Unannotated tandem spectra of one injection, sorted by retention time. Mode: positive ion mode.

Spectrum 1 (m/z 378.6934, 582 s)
mz	166.054	272.053	273.056	300.048	301.053	317.051	318.057	340.686	341.187	360.069
Height	8.8	100.0	18.5	37.1	8.1	39.4	9.6	19.3	9.8	30.7

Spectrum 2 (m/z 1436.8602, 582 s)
mz	95.086	272.165	290.176	356.222	405.243	423.253	686.406	718.431	719.434	1436.857
Height	14.3	21.7	16.9	16.8	24.3	41.3	16.9	100.0	49.0	26.0

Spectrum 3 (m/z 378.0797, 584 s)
mz	261.062	272.053	273.056	300.049	317.051	340.684	341.186	360.069	376.259	378.080
Height	12.0	100.0	18.3	25.0	31.7	19.9	9.8	24.0	23.3	90.1

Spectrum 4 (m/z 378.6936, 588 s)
mz	95.085	107.049	166.054	184.065	272.053	284.097	302.107	340.685	341.186	341.687
Height	16.3	23.1	28.7	29.9	32.2	20.3	24.6	100.0	48.1	13.9

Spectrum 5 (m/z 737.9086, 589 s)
mz	272.165	340.687	661.390	661.891	662.391	664.397	665.401	666.403	699.398	718.426
Height	1.5	2.1	2.5	1.6	1.8	100.0	14.5	3.9	1.5	1.8

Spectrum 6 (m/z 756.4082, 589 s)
mz	408.216	448.245	449.247	476.241	477.243	680.391	681.396	712.424	754.396	756.405
Height	6.5	49.6	12.6	25.7	6.2	25.2	6.9	8.1	12.4	100.0

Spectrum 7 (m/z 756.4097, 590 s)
mz	331.151	448.246	449.251	476.241	477.243	680.392	681.395	712.421	754.389	756.406
Height	5.7	45.0	11.6	21.5	7.0	14.8	9.1	5.0	9.5	100.0

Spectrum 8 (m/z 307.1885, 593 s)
mz	191.086	247.075	275.071	276.073	293.079	307.188
Height	5.0	19.9	54.7	8.5	8.0	100.0

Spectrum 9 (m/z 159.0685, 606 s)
mz	77.039	92.050	103.054	116.051	120.045	130.065	131.070	144.045	159.068
Height	2.5	5.1	3.2	2.2	11.3	30.0	3.8	3.0	100.0

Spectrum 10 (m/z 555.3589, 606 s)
mz	270.186	271.189	272.194	286.180	287.184	288.187
Height	93.7	16.1	1.2	100.0	18.0	1.6

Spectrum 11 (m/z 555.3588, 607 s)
mz	270.186	271.189	272.192	286.181	287.184	288.187
Height	100.0	18.5	1.2	81.5	14.6	1.3

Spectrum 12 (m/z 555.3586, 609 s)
mz	270.186	271.189	272.191	286.181	287.184	288.187
Height	100.0	17.4	1.5	60.0	10.4	1.0

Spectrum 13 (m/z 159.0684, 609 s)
mz	92.050	120.044	130.066	131.070	159.068
Height	6.4	12.7	35.1	4.8	100.0

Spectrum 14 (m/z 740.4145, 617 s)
mz	206.115	312.195	406.236	448.246	449.249	450.249	664.397	665.400	666.404	740.413
Height	3.3	5.9	6.7	100.0	32.9	3.1	91.2	42.7	8.9	57.4

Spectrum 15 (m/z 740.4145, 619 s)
mz	312.193	406.235	430.236	448.246	449.249	450.251	664.397	665.400	666.404	740.412
Height	5.7	7.4	3.1	100.0	27.6	3.8	80.1	39.1	8.1	55.0

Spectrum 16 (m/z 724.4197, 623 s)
mz	123.067	376.224	432.251	433.257	528.346	529.349	648.402	649.405	650.407	724.417
Height	1.7	1.6	15.0	3.6	4.3	1.7	84.1	41.7	8.3	100.0

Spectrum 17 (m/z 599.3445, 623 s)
mz	291.146	369.157	383.171	537.308	549.310	567.318	568.319	599.344
Height	5.0	4.7	9.1	7.2	10.8	13.9	6.2	100.0

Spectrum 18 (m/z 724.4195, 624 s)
mz	123.065	310.178	432.251	433.254	528.344	529.349	648.402	649.405	650.408	724.417
Height	1.4	1.5	19.3	5.1	5.3	1.6	90.3	40.5	8.0	100.0

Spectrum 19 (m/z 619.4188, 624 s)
mz	321.204	322.208	540.008
Height	100.0	21.4	3.4

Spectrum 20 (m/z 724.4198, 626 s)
mz	122.058	372.177	432.252	433.253	434.230	528.346	648.402	649.406	650.406	724.417
Height	1.8	2.0	16.4	4.3	2.0	4.3	80.2	38.5	7.4	100.0

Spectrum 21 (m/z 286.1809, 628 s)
mz	158.060	159.068	162.055	172.076	175.063	184.077	198.092	238.253	284.260	286.180
Height	12.1	11.8	4.9	6.3	5.7	12.5	9.4	16.8	9.9	100.0

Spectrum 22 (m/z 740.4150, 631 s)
mz	312.194	314.173	430.236	448.246	449.250	450.258	664.397	665.399	666.409	740.412
Height	5.8	5.9	6.6	100.0	27.6	9.9	39.6	18.1	9.2	71.6

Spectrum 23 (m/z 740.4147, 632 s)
mz	312.194	314.172	430.235	448.246	449.249	450.256	664.396	665.400	666.407	740.412
Height	6.3	5.7	7.2	100.0	30.9	7.8	51.2	24.3	9.2	91.1

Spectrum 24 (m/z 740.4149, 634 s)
mz	312.194	314.173	430.236	448.246	449.249	450.257	664.397	665.400	666.407	740.412
Height	5.6	5.6	6.0	100.0	29.6	7.0	47.8	23.1	7.1	90.4

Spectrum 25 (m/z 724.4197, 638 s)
mz	432.253	433.257	528.345	646.387	647.392	648.401	649.406	650.408	722.400	724.416
Height	12.5	3.1	3.8	11.8	6.6	82.2	36.4	6.4	12.6	100.0

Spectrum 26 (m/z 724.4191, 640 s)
mz	432.252	433.257	528.344	646.388	647.389	648.402	649.405	650.407	722.402	724.417
Height	11.0	5.2	3.3	20.5	15.9	80.1	37.4	9.3	29.3	100.0

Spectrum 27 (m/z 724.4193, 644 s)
mz	432.251	433.254	528.344	646.386	647.390	648.402	649.407	650.409	722.402	724.417
Height	24.2	7.6	3.1	17.0	12.1	56.3	26.8	4.9	20.3	100.0

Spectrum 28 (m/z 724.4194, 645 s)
mz	123.066	432.251	433.255	646.386	647.389	648.401	649.405	650.407	722.402	724.417
Height	2.7	24.1	6.5	30.4	19.3	60.0	26.6	4.7	34.4	100.0

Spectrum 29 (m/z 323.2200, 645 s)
mz	207.081	246.068	258.068	259.071	274.063	275.067	289.086	290.090	293.117	323.219
Height	4.7	3.3	20.8	10.6	11.8	6.4	17.4	9.5	4.8	100.0

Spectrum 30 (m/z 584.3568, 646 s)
mz	120.045	121.049	125.096	262.145	263.151	284.127	293.176	323.220	324.223	325.224
Height	24.7	2.8	4.8	8.3	3.3	6.2	3.5	100.0	16.9	2.0

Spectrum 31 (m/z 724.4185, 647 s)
mz	206.115	432.251	433.253	646.387	647.390	648.401	649.405	650.408	722.402	724.415
Height	3.6	18.9	4.9	28.4	17.4	55.6	27.4	5.9	37.5	100.0

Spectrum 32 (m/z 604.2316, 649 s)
mz	120.045	284.126	285.129	315.158	343.095	344.100
Height	3.5	100.0	16.8	5.5	13.9	2.2

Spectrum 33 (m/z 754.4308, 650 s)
mz	437.194	678.413	679.416	680.417	754.427
Height	12.5	43.0	17.9	4.5	100.0

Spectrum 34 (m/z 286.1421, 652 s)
mz	120.044	160.037	173.084	184.076	186.091	198.092	199.099	284.125	284.202	286.141
Height	6.0	6.9	17.7	27.4	5.7	11.5	6.4	6.3	80.0	100.0

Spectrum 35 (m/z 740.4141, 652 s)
mz	312.194	314.174	430.236	448.246	449.250	450.260	664.397	665.400	666.409	740.411
Height	7.2	6.1	6.8	100.0	31.7	11.7	82.8	38.5	18.2	70.8

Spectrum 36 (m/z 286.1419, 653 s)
mz	160.037	173.084	184.076	185.079	186.091	198.092	199.098	200.106	284.202	286.142
Height	5.1	18.8	37.9	5.9	6.8	10.9	7.8	4.8	98.0	100.0

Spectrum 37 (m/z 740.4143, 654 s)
mz	312.194	314.173	430.235	448.246	449.249	450.256	664.396	665.400	666.406	740.412
Height	5.1	5.7	5.9	100.0	29.0	6.1	75.9	37.2	9.6	62.8

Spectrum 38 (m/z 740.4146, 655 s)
mz	206.116	312.194	314.172	430.236	448.246	449.249	664.396	665.400	666.406	740.412
Height	5.5	5.9	7.3	5.8	100.0	28.0	74.3	32.7	8.8	68.7

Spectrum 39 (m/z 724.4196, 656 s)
mz	123.065	206.116	432.252	433.252	528.343	648.402	649.405	650.408	722.395	724.416
Height	2.1	2.8	20.5	6.0	4.4	87.1	42.7	9.3	2.4	100.0

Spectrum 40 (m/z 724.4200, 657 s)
mz	432.251	433.257	528.343	648.402	649.405	650.408	724.415
Height	17.8	4.7	4.4	79.9	32.9	6.8	100.0

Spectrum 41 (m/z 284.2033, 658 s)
mz	144.081	172.076	173.085	174.088	184.076	186.091	187.098	198.091	200.107	284.202
Height	14.0	7.0	47.4	17.8	18.5	16.0	6.2	15.5	6.2	100.0

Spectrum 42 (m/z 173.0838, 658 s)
mz	91.054	103.055	115.054	117.070	118.066	130.065	143.073	144.081	145.086	173.084
Height	3.3	3.7	3.7	5.3	4.5	20.5	10.2	94.2	10.2	100.0

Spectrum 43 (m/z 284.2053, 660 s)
mz	144.081	172.076	173.086	174.088	184.076	186.092	187.098	198.092	200.107	284.204
Height	17.9	8.7	49.9	21.3	22.4	19.7	7.6	19.0	7.6	100.0

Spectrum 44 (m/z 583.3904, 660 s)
mz	284.201	285.205	286.208	300.196	301.200
Height	100.0	19.0	1.5	54.5	11.0

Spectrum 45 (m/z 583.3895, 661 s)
mz	284.201	285.204	286.208	300.196	301.199	302.202
Height	100.0	19.5	1.7	57.0	11.0	1.1

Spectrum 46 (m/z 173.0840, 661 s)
mz	91.055	103.054	117.070	118.066	128.050	130.066	143.073	144.081	145.086	173.084
Height	3.0	4.7	6.6	4.0	3.2	21.1	7.8	100.0	13.2	98.5

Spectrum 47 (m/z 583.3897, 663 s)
mz	284.201	285.204	286.207	300.196	301.199	302.202
Height	100.0	22.4	1.9	65.3	13.1	1.2

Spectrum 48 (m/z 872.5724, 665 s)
mz	306.183	307.186	308.188	324.194	589.376	590.378	591.382
Height	100.0	18.3	1.5	5.6	16.2	7.5	1.6

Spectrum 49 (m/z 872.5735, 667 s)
mz	306.183	307.186	308.188	324.193	589.375	590.379	591.383
Height	100.0	19.9	1.6	5.1	18.8	7.9	1.3

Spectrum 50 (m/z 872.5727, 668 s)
mz	306.183	307.186	308.190	324.194	589.375	590.378	591.381
Height	100.0	19.7	1.6	4.8	17.2	7.2	1.3

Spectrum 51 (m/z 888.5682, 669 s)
mz	284.203	306.183	307.187	322.178	323.182	324.192	589.373	590.378	605.369	606.375
Height	2.4	100.0	18.4	27.4	5.0	5.9	13.2	4.9	16.7	5.5

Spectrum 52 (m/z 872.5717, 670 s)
mz	306.183	307.186	308.189	324.194	589.375	590.379	591.384
Height	100.0	18.6	1.7	5.2	18.0	7.8	1.1

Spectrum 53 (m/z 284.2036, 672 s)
mz	144.081	172.076	173.085	174.088	184.076	186.092	187.098	198.092	200.107	284.202
Height	12.2	6.2	46.4	15.1	16.4	14.3	5.5	13.7	5.6	100.0

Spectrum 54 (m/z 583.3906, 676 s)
mz	284.201	285.205	286.208	300.197	301.199
Height	100.0	21.2	2.6	54.9	10.9

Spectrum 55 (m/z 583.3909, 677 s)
mz	284.202	285.205	286.207	300.196	301.200
Height	100.0	20.3	1.4	54.8	11.1

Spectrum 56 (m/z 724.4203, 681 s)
mz	123.066	312.193	390.240	414.243	432.251	433.254	648.401	649.405	650.407	724.417
Height	3.2	6.0	8.0	3.4	100.0	28.5	93.9	43.7	6.9	44.9

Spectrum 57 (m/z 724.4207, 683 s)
mz	312.193	313.274	362.230	390.242	432.251	433.255	648.401	649.405	650.406	724.417
Height	7.2	3.7	4.4	6.4	100.0	30.3	94.7	45.1	9.0	51.8

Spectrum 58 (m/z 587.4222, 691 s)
mz	284.201	286.217	287.220	288.222	300.196	302.212	303.215
Height	3.1	100.0	19.8	2.1	2.3	58.6	11.2

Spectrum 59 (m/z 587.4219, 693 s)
mz	284.201	285.206	286.217	287.220	288.224	300.197	302.212	303.215	304.217
Height	3.8	1.1	100.0	20.8	1.4	4.3	57.0	12.9	1.1

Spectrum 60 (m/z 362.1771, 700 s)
mz	305.175	362.176
Height	10.7	100.0

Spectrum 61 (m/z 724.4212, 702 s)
mz	123.066	206.115	312.194	432.251	433.254	434.261	648.401	649.405	650.414	724.417
Height	6.6	5.6	6.3	100.0	29.2	5.6	55.8	29.2	6.5	88.6

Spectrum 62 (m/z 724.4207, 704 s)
mz	123.065	206.115	312.194	390.241	432.252	433.255	648.402	649.406	650.408	724.418
Height	4.1	4.4	7.1	6.2	100.0	26.8	83.4	43.2	8.5	58.9

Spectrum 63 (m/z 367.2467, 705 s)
mz	109.029	137.025	165.019	305.177	306.178	367.246
Height	4.4	3.2	5.0	10.7	5.5	100.0

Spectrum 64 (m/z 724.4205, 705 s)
mz	206.116	312.193	390.242	414.241	432.252	433.255	648.402	649.405	650.411	724.416
Height	5.2	5.5	5.9	3.4	100.0	26.7	90.3	41.2	9.8	43.1

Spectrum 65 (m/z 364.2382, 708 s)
mz	109.029	112.992	131.002	137.024	149.014	165.019	305.176	306.179	327.252	364.237
Height	13.5	8.2	72.7	14.9	13.8	20.0	100.0	16.2	8.3	84.2

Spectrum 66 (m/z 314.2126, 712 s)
mz	130.064	144.080	172.076	173.083	176.073	184.075	198.092	266.283	312.289	314.212
Height	7.3	6.4	12.8	13.7	7.3	6.6	9.8	5.6	7.0	100.0

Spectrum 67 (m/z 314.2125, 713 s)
mz	130.065	144.081	158.059	172.076	173.083	176.071	198.094	226.125	266.285	314.212
Height	8.2	8.0	6.7	7.4	11.6	6.7	8.2	5.9	6.8	100.0

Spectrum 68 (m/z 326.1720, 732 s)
mz	135.082	326.173
Height	28.1	100.0

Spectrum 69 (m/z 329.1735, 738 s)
mz	329.172
Height	100.0

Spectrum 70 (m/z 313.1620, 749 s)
mz	189.080	213.079	214.086	298.180	313.161
Height	50.3	33.3	65.8	45.2	100.0

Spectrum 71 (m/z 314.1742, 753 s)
mz	160.038	184.077	189.080	213.079	214.087	228.102	298.180	312.156	312.232	314.173
Height	6.2	3.1	5.6	4.1	7.0	4.2	4.0	6.4	5.4	100.0

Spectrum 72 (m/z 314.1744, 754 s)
mz	160.037	173.084	189.079	214.086	312.157	312.233	314.173
Height	5.7	11.1	4.2	4.8	3.8	23.9	100.0

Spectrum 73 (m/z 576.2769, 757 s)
mz	159.068	160.073	176.071	257.097	258.100	273.092	285.092	299.108	301.142	576.274
Height	95.4	12.3	18.9	41.8	7.1	10.1	13.2	4.7	22.5	100.0

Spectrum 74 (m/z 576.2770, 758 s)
mz	159.069	160.073	176.071	257.096	258.100	273.092	285.091	316.110	329.117	576.274
Height	100.0	13.6	18.1	48.4	7.6	10.5	10.3	4.7	4.0	93.6

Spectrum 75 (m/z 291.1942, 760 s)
mz	92.050	120.045	138.056	153.129	291.194
Height	4.9	62.3	6.5	5.3	100.0

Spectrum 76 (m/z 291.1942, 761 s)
mz	120.045	138.056	153.128	291.194
Height	50.8	4.4	6.0	100.0

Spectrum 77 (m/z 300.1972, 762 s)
mz	144.081	172.076	173.085	174.089	184.075	186.093	198.092	212.107	298.216	300.197
Height	11.4	6.8	23.3	6.6	7.0	7.3	11.3	8.2	22.2	100.0

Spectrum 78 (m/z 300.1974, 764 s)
mz	172.076	173.084	174.089	176.073	184.076	186.092	198.092	199.098	298.217	300.196
Height	9.0	18.4	4.5	4.8	6.7	5.9	11.9	3.3	13.6	100.0

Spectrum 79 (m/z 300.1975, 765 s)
mz	118.067	144.082	172.076	173.084	174.090	184.075	186.093	198.092	298.216	300.196
Height	5.7	7.7	12.6	18.3	7.7	6.9	5.4	8.9	15.4	100.0

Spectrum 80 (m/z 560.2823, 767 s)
mz	159.068	160.076	172.076	257.097	258.100	268.170	285.090	299.109	316.107	560.278
Height	23.2	33.2	6.5	46.1	10.0	9.2	14.9	5.7	10.8	100.0

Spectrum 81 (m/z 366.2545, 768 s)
mz	93.055	112.990	131.002	329.235	366.252
Height	10.2	8.7	57.2	10.3	100.0

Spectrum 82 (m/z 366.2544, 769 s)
mz	93.055	112.991	131.002	149.013	329.266	366.252
Height	10.3	6.3	66.4	11.6	8.0	100.0

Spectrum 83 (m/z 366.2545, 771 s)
mz	93.055	131.003	149.013	366.251
Height	12.0	72.9	16.4	100.0

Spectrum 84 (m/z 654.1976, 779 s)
mz	259.077	275.070	316.097	317.103	329.106	330.112	362.085	363.088	364.094	654.192
Height	10.7	4.9	16.7	5.4	7.1	8.9	100.0	23.5	6.9	34.1

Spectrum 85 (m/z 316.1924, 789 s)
mz	95.050	95.086	107.086	120.045	121.048	121.102	138.056	163.148	173.084	314.248
Height	4.7	5.6	6.0	100.0	4.9	4.8	11.5	9.0	13.0	84.0

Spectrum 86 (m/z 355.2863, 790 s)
mz	81.071	95.086	109.102	172.076	173.085	174.090	198.093	300.197	301.200	355.284
Height	5.3	7.1	4.0	5.4	7.1	3.4	6.1	100.0	17.1	30.7

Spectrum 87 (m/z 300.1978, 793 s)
mz	144.081	172.077	173.083	174.091	184.074	189.077	198.092	298.216	300.196
Height	6.6	13.8	22.4	7.5	7.3	4.6	8.5	10.3	100.0

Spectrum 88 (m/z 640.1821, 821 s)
mz	291.048	292.052	292.097	306.072	317.063	318.113	319.045	334.066	349.089	350.093
Height	76.4	17.1	22.6	37.3	53.2	19.3	15.8	24.5	100.0	22.0

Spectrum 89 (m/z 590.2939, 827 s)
mz	159.068	172.076	198.092	199.097	212.108	226.122	268.170	269.177	270.181	590.288
Height	14.4	15.4	100.0	26.2	11.7	6.6	68.5	86.4	13.3	8.5

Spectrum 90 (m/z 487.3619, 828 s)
mz	197.046	198.048	487.362
Height	16.8	5.5	100.0

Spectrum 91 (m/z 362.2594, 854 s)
mz	79.055	112.029	131.002	149.013	184.076	223.051	237.143	307.194	325.206	362.257
Height	16.7	100.0	89.0	29.6	20.7	25.5	27.1	76.0	78.6	68.3

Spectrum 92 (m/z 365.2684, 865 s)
mz	173.085	186.092	187.098	200.108	228.138	365.267
Height	12.2	14.6	4.5	3.1	1.9	100.0

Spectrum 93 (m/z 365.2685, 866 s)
mz	173.084	186.092	187.097	200.107	365.266
Height	16.3	17.3	4.7	3.5	100.0

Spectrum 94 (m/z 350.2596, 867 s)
mz	112.029	121.033	131.002	149.012	223.049	231.143	295.195	313.206	331.218	350.258
Height	100.0	17.9	75.3	19.4	26.1	32.4	38.8	24.8	14.9	72.8

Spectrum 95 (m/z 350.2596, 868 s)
mz	112.029	121.034	131.002	149.013	223.050	231.143	295.195	313.207	331.217	350.259
Height	100.0	14.1	85.4	21.9	25.7	37.3	42.4	22.9	20.8	77.3

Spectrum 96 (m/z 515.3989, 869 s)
mz	112.029	121.034	131.002	223.049	231.144	295.194	350.258	350.759	387.241	515.395
Height	100.0	11.0	12.9	31.2	34.9	11.2	71.9	26.2	12.6	24.0

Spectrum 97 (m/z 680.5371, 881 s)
mz	231.143	350.258	350.759	351.261	353.266	354.269	387.242	515.395	515.897	516.398
Height	8.2	49.9	20.8	5.8	100.0	15.8	1.8	20.3	13.6	5.1

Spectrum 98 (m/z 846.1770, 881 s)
mz	350.258	350.759	351.261	352.255	359.264	515.395	515.897	516.398	516.900	680.532
Height	100.0	42.3	11.6	2.6	3.0	39.0	24.7	8.6	2.3	2.6

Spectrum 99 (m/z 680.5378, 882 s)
mz	231.143	350.258	350.759	351.261	353.266	354.270	387.242	515.395	515.897	516.398
Height	8.9	48.3	20.2	5.3	100.0	15.4	1.7	21.2	14.0	4.9

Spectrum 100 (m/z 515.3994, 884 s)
mz	112.028	131.002	223.049	231.143	295.195	313.206	350.257	350.759	387.243	515.394
Height	35.1	15.2	29.1	44.4	21.9	14.5	100.0	40.3	21.4	39.8

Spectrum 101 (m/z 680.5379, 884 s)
mz	231.144	350.258	350.760	351.155	351.262	353.266	354.270	515.395	515.897	516.397
Height	7.9	44.6	19.2	2.2	4.8	100.0	15.0	22.3	14.9	5.2

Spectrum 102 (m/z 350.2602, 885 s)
mz	85.102	112.029	112.992	131.002	149.013	223.050	295.195	313.205	331.217	350.258
Height	14.5	36.2	13.4	100.0	19.6	14.3	52.4	42.0	29.3	77.8

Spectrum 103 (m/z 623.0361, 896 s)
mz	393.971	455.988	475.994	477.992	540.006	623.032
Height	40.4	32.1	34.5	30.5	71.0	100.0

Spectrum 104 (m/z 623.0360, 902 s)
mz	393.972	413.975	415.974	477.989	540.006	623.032
Height	21.3	32.7	24.3	26.6	64.5	100.0

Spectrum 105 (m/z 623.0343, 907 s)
mz	393.970	455.988	477.989	540.006	623.031
Height	43.7	27.9	32.8	94.8	100.0

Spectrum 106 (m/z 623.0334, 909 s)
mz	258.070	289.085	301.181	321.113	393.971	475.995	477.991	540.008	558.016	623.032
Height	36.4	63.2	54.5	100.0	70.1	49.3	52.4	82.7	43.9	96.7

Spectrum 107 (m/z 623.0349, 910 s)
mz	258.066	289.087	293.119	301.181	321.114	393.970	475.994	477.991	540.008	623.026
Height	21.6	56.5	24.9	38.8	100.0	26.1	22.5	38.8	52.7	75.2

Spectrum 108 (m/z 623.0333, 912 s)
mz	289.086	321.113	331.952	393.970	477.992	540.003	623.030
Height	48.5	44.8	21.5	38.8	33.7	63.7	100.0

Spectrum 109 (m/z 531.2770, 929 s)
mz	119.086	120.089	133.066	263.127
Height	100.0	10.0	13.0	5.3

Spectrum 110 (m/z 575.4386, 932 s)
mz	307.195	308.199	325.205	326.210	343.215	575.435
Height	100.0	14.9	82.3	14.2	24.3	19.8

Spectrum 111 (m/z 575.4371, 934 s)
mz	307.195	308.198	325.206	326.210	343.216	344.222	575.434
Height	100.0	20.8	93.3	14.4	31.3	5.0	18.9

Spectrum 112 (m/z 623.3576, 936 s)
mz	217.157	230.055	243.064	328.165	455.989	475.994	477.989	540.007	558.017	623.354
Height	2.3	2.5	3.1	2.9	2.1	2.5	2.2	4.6	2.6	100.0

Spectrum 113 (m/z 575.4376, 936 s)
mz	307.195	308.197	325.205	326.209	343.216	575.433
Height	100.0	15.4	76.2	9.6	28.1	18.9

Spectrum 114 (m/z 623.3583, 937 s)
mz	243.065	328.165	393.974	475.994	477.994	540.008	623.354
Height	5.5	5.8	9.5	6.4	13.6	14.2	100.0

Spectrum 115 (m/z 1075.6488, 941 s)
mz	167.143	505.329	506.332	549.318	550.322	551.325	809.469	809.975	810.477	1075.644
Height	4.1	41.9	12.2	100.0	32.7	6.0	5.5	6.3	4.4	2.3

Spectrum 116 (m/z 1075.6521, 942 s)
mz	167.144	505.329	506.333	549.318	550.321	551.325	809.472	809.974	810.476	810.975
Height	4.3	25.0	7.5	100.0	33.2	6.1	4.3	5.2	3.9	2.0

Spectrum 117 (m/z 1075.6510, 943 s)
mz	167.144	505.329	506.332	549.318	550.321	551.325	809.473	809.973	810.472	1075.639
Height	4.8	19.9	6.5	100.0	31.0	5.2	3.4	4.4	2.6	1.5

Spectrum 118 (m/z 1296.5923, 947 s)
mz	659.287	660.290	661.294	977.433	977.936	978.437	1293.076	1293.585	1294.084	1296.584
Height	100.0	34.7	7.8	12.2	13.0	7.2	9.0	8.4	6.7	40.6

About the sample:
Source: Burkholderia
Mass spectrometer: impact
Sample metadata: strain: Burkholderia multivorans CF-1; extract: ethyl acetate; medium: LB; time: 24 h
Project: Burkholderia trimethoprim LB
Keywords: Burkholderia, Trimethoprim
